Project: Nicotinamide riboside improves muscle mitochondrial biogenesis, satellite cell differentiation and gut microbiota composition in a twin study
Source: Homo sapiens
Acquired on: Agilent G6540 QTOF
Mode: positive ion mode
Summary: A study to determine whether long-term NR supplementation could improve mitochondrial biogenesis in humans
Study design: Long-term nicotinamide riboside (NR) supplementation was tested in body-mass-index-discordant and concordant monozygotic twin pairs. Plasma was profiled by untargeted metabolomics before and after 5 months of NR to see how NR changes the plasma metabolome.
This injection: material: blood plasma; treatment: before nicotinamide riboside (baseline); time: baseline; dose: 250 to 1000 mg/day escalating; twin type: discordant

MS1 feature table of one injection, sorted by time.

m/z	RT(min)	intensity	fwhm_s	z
139.048	10.73	4.0e2	5	-
784.666	10.75	5.5e2	6	-
770.646	10.75	5.5e2	7	-
550.627	10.75	5.3e2	7	-
384.404	10.76	4.2e2	4	-
59.060	10.78	4.0e2	6	-
684.606	10.78	4.0e2	8	-
235.000	10.79	7.2e2	7	-
239.082	10.79	4.8e2	12	-
419.314	10.80	4.8e2	6	-
223.151	10.81	7.1e2	7	-
880.719	10.81	6.3e2	8	-
124.038	10.81	4.9e2	7	-
391.338	10.81	4.6e2	5	-
807.727	10.81	4.1e2	9	-
848.775	10.82	6.6e2	4	-
881.722	10.82	6.0e2	6	-
123.084	10.82	5.6e2	9	-
172.956	10.83	1.1e3	16	-
792.706	10.83	6.2e2	8	-
780.702	10.83	6.0e2	6	-
150.127	10.83	3.9e2	8	-
863.691	10.84	1.3e3	7	1
794.719	10.84	6.9e2	7	-
806.722	10.84	6.6e2	7	-
832.735	10.84	5.3e2	7	-
700.625	10.85	7.5e2	6	1
835.756	10.85	6.1e2	6	-
822.751	10.85	5.2e2	9	-
796.734	10.85	4.8e2	14	1
818.717	10.85	4.6e2	5	1
847.752	10.85	4.3e2	3	-
820.738	10.86	1.2e3	6	1
378.323	10.86	6.9e2	4	-
683.600	10.86	6.1e2	6	1
899.782	10.86	5.1e2	6	-
900.800	10.86	4.8e2	10	1
872.765	10.86	4.3e2	7	-
810.750	10.86	4.1e2	4	-
902.816	10.87	6.1e2	10	-
497.420	10.87	4.9e2	6	-
850.782	10.87	4.1e2	11	-
846.752	10.88	8.2e2	7	1
834.752	10.88	7.7e2	9	-
131.930	10.88	6.1e2	13	-
214.179	10.88	5.4e2	6	-
898.782	10.88	5.0e2	6	-
119.089	10.88	5.0e2	11	-
808.736	10.88	4.9e2	10	-
874.786	10.88	4.5e2	8	-
351.330	10.89	7.2e2	9	-
182.983	10.90	6.6e2	4	-
848.765	10.91	6.6e2	9	1
860.772	10.92	4.2e2	6	-
382.243	10.93	6.9e2	21	-
300.129	10.93	4.6e2	14	-
137.070	10.94	7.7e2	15	-
325.200	10.94	5.5e2	20	-
502.284	10.94	4.4e2	17	-
746.565	10.94	4.0e2	6	-
122.054	10.95	1.1e3	15	-
309.300	10.95	6.5e2	6	-
326.342	10.96	1.5e3	19	-
702.534	10.96	5.6e2	18	-
124.039	10.97	4.3e2	6	-
230.175	10.98	4.6e2	8	-
516.422	10.98	4.1e2	12	-
257.221	10.99	4.9e2	4	-
602.372	10.99	4.5e2	7	-
201.102	10.99	4.5e2	10	-
462.320	10.99	4.4e2	17	-
193.156	10.99	4.4e2	13	-
112.039	11.00	5.9e2	45	-
645.489	11.00	5.7e2	10	-
558.438	11.00	4.6e2	5	-
251.154	11.00	4.6e2	7	-
243.287	11.01	7.2e2	2	-
334.310	11.01	6.4e2	10	-
544.455	11.01	4.5e2	13	-
337.323	11.02	7.6e2	21	-
632.422	11.02	5.3e2	15	-
392.292	11.02	5.1e2	9	-
528.435	11.02	4.5e2	5	-
588.376	11.02	4.2e2	7	-
352.233	11.02	4.0e2	16	-
618.403	11.03	6.5e2	12	-
364.306	11.03	5.8e2	6	-
454.380	11.03	5.5e2	6	-
237.231	11.03	4.4e2	6	-
396.336	11.03	4.2e2	6	-
199.132	11.03	4.0e2	10	-
372.346	11.03	4.0e2	11	-
620.378	11.04	1.3e3	15	-
440.357	11.04	5.9e2	6	-
216.195	11.04	5.5e2	6	-
288.252	11.04	4.1e2	9	-
176.081	11.04	3.9e2	13	-
497.425	11.05	1.2e3	5	-
386.254	11.05	6.0e2	12	-
516.428	11.05	5.1e2	8	-
716.546	11.05	4.4e2	16	-
206.137	11.05	4.1e2	6	-
606.390	11.06	2.4e3	23	-
298.309	11.06	7.1e2	15	-
255.206	11.06	6.1e2	10	-
182.962	11.06	4.7e2	7	-
352.323	11.07	6.8e2	4	-
421.346	11.07	4.1e2	4	-
309.296	11.08	8.4e2	5	-
618.366	11.08	5.6e2	20	-
228.232	11.08	5.3e2	4	-
408.329	11.08	5.1e2	19	-
341.133	11.08	3.9e2	16	-
311.186	11.09	5.0e2	18	-
379.326	11.09	5.0e2	10	-
621.382	11.09	4.6e2	22	-
318.026	11.09	3.9e2	10	-
364.310	11.10	7.7e2	9	-
297.243	11.10	6.8e2	16	-
621.375	11.10	6.4e2	6	-
313.328	11.10	6.4e2	9	-
508.544	11.10	4.3e2	12	-
602.460	11.10	3.9e2	4	-
251.185	11.11	7.1e2	27	-
386.250	11.11	6.5e2	16	-
211.087	11.11	6.0e2	2	-
290.285	11.11	5.7e2	14	-
703.534	11.11	4.5e2	14	-
615.486	11.12	9.5e2	64	-
257.224	11.12	8.0e2	9	-
172.133	11.12	5.9e2	10	-
442.265	11.12	5.9e2	21	-
279.160	11.12	5.3e2	18	-
209.162	11.12	5.2e2	2	-
602.367	11.12	5.1e2	11	-
169.085	11.12	5.0e2	7	-
131.082	11.12	4.0e2	8	-
109.076	11.13	1.2e3	13	-
659.513	11.13	7.6e2	10	-
532.299	11.13	7.1e2	4	-
123.055	11.13	4.6e2	41	-
327.203	11.13	4.0e2	6	-
429.341	11.14	5.3e2	12	-
242.215	11.14	4.0e2	6	-
365.345	11.15	7.7e2	13	-
214.180	11.15	7.6e2	27	-
89.059	11.15	6.6e2	4	-
440.384	11.15	6.3e2	16	-
563.466	11.15	4.3e2	18	-
394.164	11.15	4.2e2	9	-
608.387	11.15	4.1e2	6	-
607.392	11.16	6.0e2	16	-
542.428	11.16	5.5e2	38	-
124.039	11.16	4.9e2	12	-
213.195	11.16	4.8e2	10	-
178.122	11.16	4.6e2	6	-
252.119	11.16	4.6e2	6	-
629.501	11.16	4.2e2	6	-
177.128	11.16	4.2e2	14	-
732.544	11.16	3.9e2	10	-
114.091	11.17	1.1e3	7	-
412.255	11.17	8.2e2	10	-
337.328	11.17	6.9e2	7	-
133.084	11.17	6.6e2	7	-
112.039	11.17	6.5e2	4	-
462.322	11.17	5.9e2	7	-
347.314	11.17	5.7e2	16	-
710.206	11.18	9.4e2	29	-
388.255	11.18	8.1e2	24	-
319.284	11.18	6.8e2	23	-
396.357	11.18	5.4e2	11	-
452.358	11.18	5.2e2	7	-
498.401	11.18	4.8e2	18	-
571.458	11.19	9.2e2	9	-
277.200	11.19	7.8e2	13	-
147.983	11.19	5.7e2	13	-
289.293	11.19	5.5e2	7	-
206.189	11.19	5.3e2	12	-
367.377	11.19	4.7e2	10	-
640.584	11.19	4.6e2	9	-
165.112	11.19	4.1e2	4	-
243.286	11.20	1.0e3	9	-
325.203	11.20	6.3e2	20	-
430.389	11.20	6.0e2	18	-
201.102	11.20	5.4e2	22	-
226.122	11.20	4.5e2	16	-
284.329	11.21	9.8e2	24	-
211.091	11.21	6.7e2	4	-
208.170	11.21	6.2e2	6	-
618.359	11.21	4.7e2	8	-
645.498	11.22	4.9e2	46	-
608.391	11.22	4.7e2	4	-
230.177	11.23	6.8e2	10	-
327.203	11.23	6.5e2	5	-
472.277	11.23	5.8e2	16	-
432.281	11.24	8.1e2	26	-
394.316	11.24	4.7e2	4	-
372.347	11.25	6.7e2	21	-
280.235	11.25	5.7e2	4	-
528.415	11.25	4.8e2	6	-
171.150	11.25	4.8e2	3	-
92.933	11.25	4.7e2	6	-
257.266	11.25	4.6e2	6	-
758.571	11.25	4.2e2	14	-
640.519	11.25	3.9e2	4	-
309.297	11.26	1.0e3	21	-
333.300	11.26	1.0e3	24	-
538.538	11.26	8.8e2	13	-
176.144	11.26	7.6e2	24	-
256.176	11.26	7.6e2	17	-
124.039	11.26	5.9e2	18	-
240.197	11.26	5.3e2	5	-
168.123	11.27	1.1e3	39	-
344.227	11.27	8.1e2	9	-
476.307	11.27	7.0e2	8	-
256.230	11.27	5.6e2	8	-
294.206	11.27	4.7e2	6	-
456.355	11.27	4.1e2	5	-
234.223	11.28	1.1e3	2	-
181.132	11.28	7.1e2	6	-
169.087	11.28	6.2e2	13	-
234.097	11.28	6.0e2	15	-
133.075	11.28	5.5e2	14	-
213.197	11.28	4.4e2	5	-
227.174	11.29	1.7e3	13	-
402.357	11.29	8.9e2	10	-
228.230	11.29	7.1e2	15	-
347.317	11.29	6.7e2	6	-
181.170	11.29	5.1e2	14	-
467.302	11.29	4.2e2	6	-
170.117	11.29	4.1e2	7	-
318.025	11.29	3.9e2	4	-
520.333	11.30	8.0e2	14	-
283.177	11.30	6.6e2	12	-
172.170	11.30	6.5e2	21	-
564.358	11.30	5.8e2	17	-
300.290	11.30	5.6e2	23	-
224.131	11.30	4.6e2	4	-
129.101	11.30	4.1e2	8	-
181.135	11.31	8.9e2	6	-
134.096	11.31	6.2e2	34	-
211.170	11.31	5.4e2	6	-
406.201	11.31	4.5e2	15	-
111.055	11.31	4.3e2	15	-
137.071	11.33	8.0e2	7	-
167.153	11.33	5.2e2	27	-
498.400	11.33	5.0e2	16	-
399.357	11.33	4.5e2	12	-
283.281	11.33	4.4e2	31	-
453.347	11.33	3.9e2	6	-
245.193	11.34	7.0e2	10	-
131.162	11.34	5.8e2	9	-
410.350	11.34	5.3e2	18	-
349.293	11.34	4.8e2	23	-
235.132	11.34	4.4e2	23	-
462.318	11.35	5.1e2	15	1
489.308	11.35	4.5e2	10	-
147.091	11.35	4.0e2	2	-
224.129	11.36	5.9e2	4	-
484.407	11.36	5.1e2	12	-
423.273	11.36	4.8e2	4	-
300.202	11.37	1.0e3	27	-
262.252	11.37	8.6e2	10	-
337.323	11.37	8.4e2	6	-
209.165	11.37	5.6e2	16	-
396.358	11.37	4.0e2	13	-
239.149	11.38	1.5e3	29	-
272.257	11.38	8.6e2	29	-
555.352	11.38	5.3e2	4	-
445.288	11.38	5.3e2	6	-
161.070	11.38	4.1e2	4	-
577.365	11.38	4.0e2	7	-
429.339	11.40	6.7e2	13	-
279.159	11.40	5.8e2	31	-
426.371	11.40	5.3e2	3	-
266.224	11.40	5.1e2	6	-
732.547	11.40	4.9e2	15	-
206.138	11.40	4.1e2	4	-
199.129	11.41	1.3e3	30	-
285.300	11.41	1.3e3	16	-
378.325	11.41	9.8e2	22	-
193.143	11.41	8.6e2	21	-
352.320	11.41	5.9e2	14	-
214.180	11.42	7.9e2	7	-
408.330	11.42	6.2e2	12	-
364.306	11.42	5.8e2	9	-
703.539	11.42	5.1e2	15	-
382.313	11.42	4.4e2	8	-
227.174	11.43	1.9e3	7	-
280.237	11.43	6.4e2	7	-
182.961	11.43	4.8e2	6	-
689.522	11.43	4.3e2	6	-
298.044	11.43	4.2e2	6	-
306.279	11.43	4.1e2	13	-
294.208	11.43	4.0e2	7	-
629.502	11.44	5.4e2	17	-
392.287	11.44	4.6e2	19	-
178.160	11.45	7.1e2	10	-
225.148	11.45	4.1e2	6	-
322.285	11.46	1.0e3	38	-
288.253	11.46	6.5e2	6	-
209.163	11.46	4.9e2	4	-
315.115	11.46	4.5e2	9	-
150.076	11.46	4.4e2	10	-
665.459	11.47	8.7e2	9	-
138.103	11.47	7.3e2	9	-
153.138	11.47	5.7e2	16	-
230.174	11.47	5.6e2	6	-
137.071	11.48	8.4e2	3	-
266.222	11.48	6.6e2	10	-
528.427	11.48	6.4e2	16	-
159.157	11.49	1.1e3	12	-
371.327	11.49	6.2e2	20	-
422.346	11.49	5.7e2	28	-
216.196	11.49	5.5e2	21	-
171.149	11.49	5.0e2	5	-
223.217	11.50	7.2e2	40	-
172.134	11.50	5.9e2	11	-
112.040	11.50	5.7e2	3	-
392.293	11.50	5.2e2	8	-
367.374	11.50	4.8e2	12	-
396.353	11.50	4.6e2	4	-
318.024	11.51	4.9e2	12	-
396.331	11.51	4.9e2	4	-
139.050	11.52	1.8e3	31	-
213.141	11.52	9.7e2	16	-
245.193	11.52	7.1e2	15	-
394.165	11.53	8.7e2	13	1
454.376	11.53	6.6e2	10	-
711.209	11.53	4.9e2	44	-
126.110	11.53	4.8e2	4	-
156.138	11.53	4.6e2	25	-
484.406	11.53	4.5e2	4	-
514.418	11.53	4.1e2	10	-
227.170	11.54	1.6e3	6	-
211.169	11.54	6.9e2	7	-
172.097	11.54	6.1e2	17	-
255.208	11.54	6.0e2	6	-
410.346	11.54	5.4e2	13	-
107.070	11.54	5.3e2	13	-
183.100	11.54	4.9e2	9	-
311.189	11.54	4.9e2	9	-
343.295	11.55	1.1e3	29	-
369.348	11.55	6.6e2	10	-
397.338	11.55	4.4e2	5	-
89.060	11.55	4.2e2	9	-
364.308	11.56	6.9e2	5	-
347.312	11.56	5.4e2	7	-
453.348	11.56	4.5e2	15	-
452.356	11.56	4.0e2	4	-
213.147	11.57	7.3e2	6	-
422.349	11.57	4.6e2	5	-
466.374	11.57	4.5e2	8	-
572.453	11.57	4.5e2	17	-
283.284	11.57	4.3e2	4	-
237.232	11.58	9.4e2	21	-
242.219	11.58	5.1e2	8	-
462.320	11.58	4.8e2	5	-
277.200	11.59	8.8e2	5	-
157.170	11.59	8.3e2	7	-
290.286	11.59	5.8e2	14	-
294.251	11.59	4.1e2	4	-
498.406	11.60	4.9e2	10	-
169.132	11.60	4.4e2	4	-
391.341	11.61	9.4e2	40	-
354.335	11.61	8.8e2	5	-
242.222	11.61	7.3e2	6	-
224.131	11.61	6.6e2	17	-
432.285	11.61	4.8e2	9	-
356.317	11.61	4.5e2	18	-
283.174	11.62	7.6e2	19	-
484.406	11.62	6.6e2	5	-
200.165	11.62	6.0e2	7	-
214.183	11.62	5.6e2	5	-
371.323	11.62	5.5e2	5	-
230.175	11.62	5.2e2	22	-
349.295	11.62	5.1e2	8	-
111.091	11.64	5.5e2	24	-
297.243	11.64	4.9e2	38	-
508.545	11.64	4.4e2	9	-
227.174	11.65	2.0e3	18	-
528.435	11.65	5.1e2	4	-
208.168	11.65	4.5e2	10	-
396.330	11.65	4.4e2	17	-
344.296	11.65	4.2e2	4	-
400.303	11.65	4.0e2	12	-
378.322	11.66	9.2e2	5	-
145.076	11.66	6.3e2	16	-
394.317	11.66	5.6e2	23	-
206.190	11.66	5.5e2	12	-
250.180	11.66	4.9e2	9	-
340.352	11.67	1.8e3	49	-
306.281	11.67	5.2e2	11	-
200.200	11.67	4.9e2	13	-
313.328	11.67	4.1e2	12	-
240.198	11.68	5.4e2	4	-
235.135	11.68	4.2e2	5	-
223.989	11.69	6.7e2	4	-
325.201	11.70	8.5e2	19	-
251.157	11.70	8.2e2	8	-
